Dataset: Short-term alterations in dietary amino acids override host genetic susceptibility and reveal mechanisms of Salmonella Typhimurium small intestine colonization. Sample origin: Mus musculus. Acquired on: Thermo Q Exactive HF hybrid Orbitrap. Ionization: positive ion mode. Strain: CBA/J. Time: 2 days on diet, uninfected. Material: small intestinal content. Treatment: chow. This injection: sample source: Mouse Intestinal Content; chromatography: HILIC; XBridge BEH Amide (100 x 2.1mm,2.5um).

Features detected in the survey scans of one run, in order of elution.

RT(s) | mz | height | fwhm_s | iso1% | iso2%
96 | 556.3301 | 1.6e6 | 5 | 36 | -
96 | 397.1791 | 1.0e6 | 6 | 21 | -
96 | 503.3031 | 8.5e5 | 5 | - | -
96 | 575.3724 | 7.2e5 | 4 | 38 | -
96 | 462.2672 | 4.9e5 | 8 | - | -
96 | 580.3514 | 3.6e6 | 5 | 33 | 6
96 | 502.3103 | 2.5e6 | 5 | - | -
96 | 402.2850 | 6.8e5 | 4 | - | -
96 | 478.2623 | 6.3e5 | 8 | - | -
96 | 129.3305 | 5.2e5 | 5 | - | -
96 | 234.1489 | 4.7e5 | 5 | - | -
96 | 1030.6065 | 6.5e5 | 4 | - | -
96 | 1016.6264 | 5.7e5 | 3 | - | -
97 | 533.3160 | 2.2e6 | 6 | - | -
97 | 484.2998 | 8.9e5 | 6 | - | -
97 | 466.2788 | 8.9e5 | 6 | 41 | -
97 | 1013.5796 | 1.3e6 | 4 | 75 | 23
97 | 995.5693 | 1.3e6 | 5 | 57 | -
99 | 559.3409 | 9.4e5 | 6 | 32 | -
99 | 503.3147 | 2.1e6 | 9 | - | -
100 | 74.0964 | 2.4e6 | 3 | - | -
100 | 100.0758 | 3.2e6 | 5 | - | -
100 | 504.3183 | 5.6e5 | 7 | - | -
101 | 536.2651 | 4.2e5 | 10 | - | -
104 | 363.2164 | 7.2e5 | 6 | - | -
105 | 459.1284 | 5.7e5 | 6 | 28 | -
106 | 594.4000 | 2.2e6 | 5 | 38 | -
106 | 577.3735 | 3.5e6 | 5 | 36 | 8
106 | 144.9822 | 4.1e5 | 11 | - | -
107 | 325.1505 | 1.0e6 | 5 | - | -
107 | 429.2997 | 4.1e5 | 5 | 30 | -
107 | 130.1591 | 2.7e6 | 2 | - | -
107 | 344.2798 | 5.3e5 | 4 | 22 | -
108 | 74.0964 | 3.2e6 | 29 | 5 | -
108 | 86.8232 | 1.4e6 | 4 | - | -
108 | 86.8241 | 6.7e5 | 4 | - | -
108 | 484.3632 | 2.1e6 | 5 | 30 | 7
108 | 410.2901 | 4.8e5 | 5 | - | -
108 | 346.2923 | 4.6e5 | 4 | - | -
108 | 345.6644 | 4.5e5 | 4 | - | -
108 | 348.9436 | 4.2e5 | 4 | - | -
108 | 130.1591 | 3.4e6 | 1 | 8 | -
109 | 534.3459 | 9.5e5 | 4 | 30 | 12
109 | 494.3475 | 5.7e5 | 5 | 30 | -
109 | 436.3784 | 5.2e5 | 3 | 31 | -
109 | 503.2865 | 4.7e5 | 4 | 34 | -
109 | 130.1591 | 3.1e6 | 1 | 9 | -
109 | 97.0398 | 2.7e6 | 5 | - | -
109 | 562.3408 | 4.4e5 | 5 | 29 | -
110 | 614.3170 | 4.9e5 | 9 | 31 | -
110 | 612.4104 | 7.6e5 | 4 | 41 | -
110 | 458.3475 | 4.6e5 | 4 | 42 | -
110 | 410.1743 | 4.3e5 | 4 | - | -
110 | 234.1489 | 3.4e6 | 4 | 16 | -
110 | 130.1591 | 2.3e6 | 2 | - | -
110 | 466.3163 | 1.7e6 | 4 | 25 | -
110 | 442.3525 | 1.5e6 | 4 | 31 | -
110 | 155.1543 | 9.5e5 | 2 | - | -
110 | 396.1712 | 9.2e5 | 4 | - | -
110 | 454.3162 | 4.2e5 | 4 | 26 | -
111 | 208.0605 | 1.8e6 | 3 | 10 | -
111 | 162.0550 | 5.2e5 | 4 | - | -
111 | 230.1009 | 8.4e5 | 4 | - | -
111 | 442.3162 | 4.8e5 | 4 | 24 | -
111 | 303.1550 | 4.7e5 | 4 | - | -
111 | 246.1018 | 3.6e6 | 4 | - | -
111 | 430.3162 | 2.2e6 | 4 | 25 | -
111 | 483.3510 | 1.8e6 | 5 | - | -
111 | 711.4214 | 1.6e6 | 3 | 48 | -
111 | 382.2587 | 1.2e6 | 4 | 23 | -
111 | 643.2797 | 8.6e5 | 4 | 34 | -
111 | 384.2742 | 6.9e5 | 3 | 21 | -
111 | 760.3837 | 4.7e5 | 4 | 38 | -
111 | 492.2024 | 2.3e6 | 4 | - | -
111 | 515.1907 | 1.9e6 | 4 | 27 | 8
111 | 155.1543 | 1.2e6 | 2 | 15 | -
111 | 292.1657 | 9.0e5 | 6 | - | -
111 | 376.1864 | 5.3e5 | 5 | 23 | -
112 | 548.3251 | 1.5e6 | 7 | - | -
112 | 297.1444 | 1.1e6 | 5 | 18 | -
112 | 228.0911 | 5.3e5 | 4 | - | -
112 | 450.2849 | 4.2e5 | 4 | 32 | -
112 | 123.0552 | 1.5e6 | 1 | - | -
112 | 291.1453 | 1.0e6 | 5 | 13 | -
112 | 414.3212 | 4.2e5 | 4 | 25 | -
112 | 269.0898 | 1.2e6 | 5 | - | -
113 | 428.3006 | 2.2e6 | 4 | 22 | -
113 | 549.3285 | 4.6e5 | 7 | - | -
113 | 381.1477 | 5.3e5 | 5 | - | -
114 | 481.2812 | 5.0e5 | 16 | - | -
115 | 256.1754 | 1.8e6 | 8 | 13 | -
115 | 432.2803 | 4.7e5 | 8 | 20 | -
115 | 300.2016 | 2.2e6 | 8 | 14 | -
115 | 283.1751 | 8.3e5 | 7 | 16 | 14
115 | 344.2278 | 9.4e5 | 7 | 15 | -
116 | 480.2778 | 1.6e6 | 16 | - | -
116 | 388.2539 | 6.6e5 | 8 | - | -
116 | 212.1493 | 8.2e5 | 7 | 10 | -
116 | 614.4261 | 1.1e6 | 7 | 39 | 9
117 | 480.3319 | 7.9e5 | 8 | - | -
117 | 438.2849 | 6.9e5 | 7 | - | -
117 | 227.1754 | 5.3e5 | 8 | 15 | -
117 | 516.3385 | 4.2e5 | 7 | - | -
118 | 493.2632 | 6.3e5 | 5 | 29 | -
118 | 648.3740 | 9.1e5 | 16 | 42 | -
118 | 116.0705 | 5.5e5 | 29 | - | -
119 | 593.3336 | 1.3e6 | 13 | 35 | -
119 | 468.3320 | 8.2e5 | 14 | 33 | -
119 | 386.2899 | 7.4e5 | 8 | 27 | -
120 | 257.1131 | 4.3e5 | 10 | - | -
120 | 151.0966 | 1.6e6 | 7 | 7 | -
120 | 168.1231 | 5.3e5 | 7 | - | -
121 | 456.1687 | 1.7e6 | 8 | 25 | -
121 | 400.2693 | 1.3e6 | 8 | 21 | -
121 | 575.3360 | 1.1e6 | 9 | - | -
121 | 592.3211 | 8.0e5 | 12 | - | -
121 | 384.2743 | 4.9e5 | 8 | - | -
121 | 248.1029 | 7.0e5 | 10 | - | -
121 | 232.1180 | 4.4e5 | 5 | 13 | -
121 | 455.1607 | 4.2e5 | 8 | - | -
122 | 79.0215 | 1.9e6 | 4 | - | -
123 | 470.2319 | 4.8e5 | 6 | - | -
124 | 591.3176 | 2.3e6 | 13 | - | -
124 | 529.2942 | 1.9e6 | 12 | 32 | 5
125 | 623.2822 | 1.8e6 | 8 | 34 | 8
125 | 516.3004 | 1.7e6 | 12 | - | -
125 | 534.3094 | 2.5e6 | 13 | - | -
125 | 139.0503 | 4.1e5 | 6 | - | -
126 | 535.3128 | 7.3e5 | 13 | - | -
126 | 517.3213 | 7.2e5 | 7 | - | -
126 | 297.1445 | 1.5e6 | 7 | 16 | -
126 | 536.3252 | 1.1e6 | 15 | - | -
127 | 499.2917 | 1.8e6 | 16 | - | -
127 | 252.0866 | 5.7e5 | 5 | 13 | -
127 | 418.3314 | 5.3e5 | 12 | - | -
127 | 177.0547 | 5.2e5 | 5 | - | -
127 | 572.2337 | 4.9e5 | 8 | - | -
127 | 192.0689 | 4.6e5 | 4 | - | -
128 | 342.2023 | 1.3e6 | 14 | - | -
128 | 522.3555 | 2.4e6 | 13 | 28 | -
128 | 305.1606 | 4.4e5 | 9 | - | -
128 | 413.1740 | 5.7e5 | 8 | - | -
129 | 524.3711 | 3.3e6 | 13 | 28 | 5
129 | 513.2994 | 2.1e6 | 13 | 29 | -
129 | 122.0964 | 8.1e5 | 9 | - | -
129 | 317.1343 | 5.1e5 | 9 | 22 | -
130 | 147.0441 | 3.5e6 | 3 | - | -
130 | 222.0761 | 2.0e6 | 6 | - | -
130 | 316.1866 | 5.2e5 | 7 | 18 | -
131 | 335.1712 | 4.8e5 | 9 | 17 | -
132 | 220.1180 | 1.3e6 | 6 | 12 | -
132 | 116.0705 | 5.3e5 | 1 | - | -
132 | 410.2535 | 4.6e5 | 7 | 30 | -
132 | 116.0705 | 5.0e5 | 8 | - | -
133 | 521.3431 | 1.4e6 | 12 | - | -
133 | 514.2658 | 7.8e5 | 9 | 33 | -
133 | 700.3372 | 6.1e5 | 11 | - | -
133 | 679.3878 | 4.3e5 | 8 | - | -
133 | 633.3565 | 1.1e6 | 8 | - | -
133 | 102.1278 | 8.9e5 | 18 | - | -
133 | 997.5854 | 6.8e5 | 8 | 58 | -
133 | 402.2849 | 2.0e6 | 9 | 23 | -
133 | 478.2927 | 1.6e6 | 12 | 27 | -
133 | 678.3845 | 9.1e5 | 10 | - | -
133 | 417.1178 | 8.8e5 | 12 | 25 | -
134 | 570.3460 | 6.0e5 | 13 | - | -
135 | 634.3598 | 4.1e5 | 7 | - | -
135 | 580.2964 | 5.8e5 | 11 | - | -
135 | 184.0605 | 5.1e5 | 10 | - | -
136 | 259.0747 | 5.5e5 | 5 | - | -
136 | 651.3931 | 4.4e5 | 20 | - | -
136 | 216.1020 | 8.7e5 | 7 | 16 | -
136 | 498.3248 | 4.3e5 | 10 | 24 | -
136 | 587.3724 | 1.4e6 | 12 | - | -
136 | 522.2860 | 6.8e5 | 21 | - | -
136 | 545.3615 | 4.5e5 | 14 | - | -
137 | 588.3759 | 5.7e5 | 11 | - | -
137 | 526.2647 | 5.5e5 | 9 | 35 | -
137 | 500.2865 | 4.7e5 | 13 | - | -
138 | 500.3574 | 7.1e5 | 12 | - | -
138 | 517.3085 | 4.8e5 | 8 | - | -
138 | 338.1708 | 9.5e5 | 6 | - | -
139 | 139.0503 | 3.2e6 | 1 | - | -
139 | 395.1812 | 6.0e5 | 7 | - | -
140 | 502.2997 | 2.5e6 | 14 | - | -
140 | 650.3896 | 1.0e6 | 21 | - | -
140 | 520.3293 | 8.4e5 | 16 | 34 | -
140 | 401.1818 | 5.4e5 | 7 | - | -
140 | 482.3237 | 4.2e5 | 13 | 38 | -
141 | 1001.6060 | 1.2e6 | 14 | - | -
141 | 525.3067 | 4.5e5 | 9 | - | -
141 | 410.1810 | 2.3e6 | 10 | 25 | -
141 | 324.1552 | 5.6e5 | 8 | 27 | -
141 | 561.3369 | 5.0e5 | 9 | 56 | -
141 | 105.0699 | 4.7e5 | 15 | - | -
141 | 515.2869 | 3.6e6 | 15 | 17 | 9
141 | 409.1729 | 8.5e5 | 9 | - | -
141 | 484.2998 | 8.8e5 | 20 | 16 | -
142 | 328.1865 | 1.4e6 | 10 | 20 | -
142 | 516.2795 | 8.0e5 | 13 | 39 | -
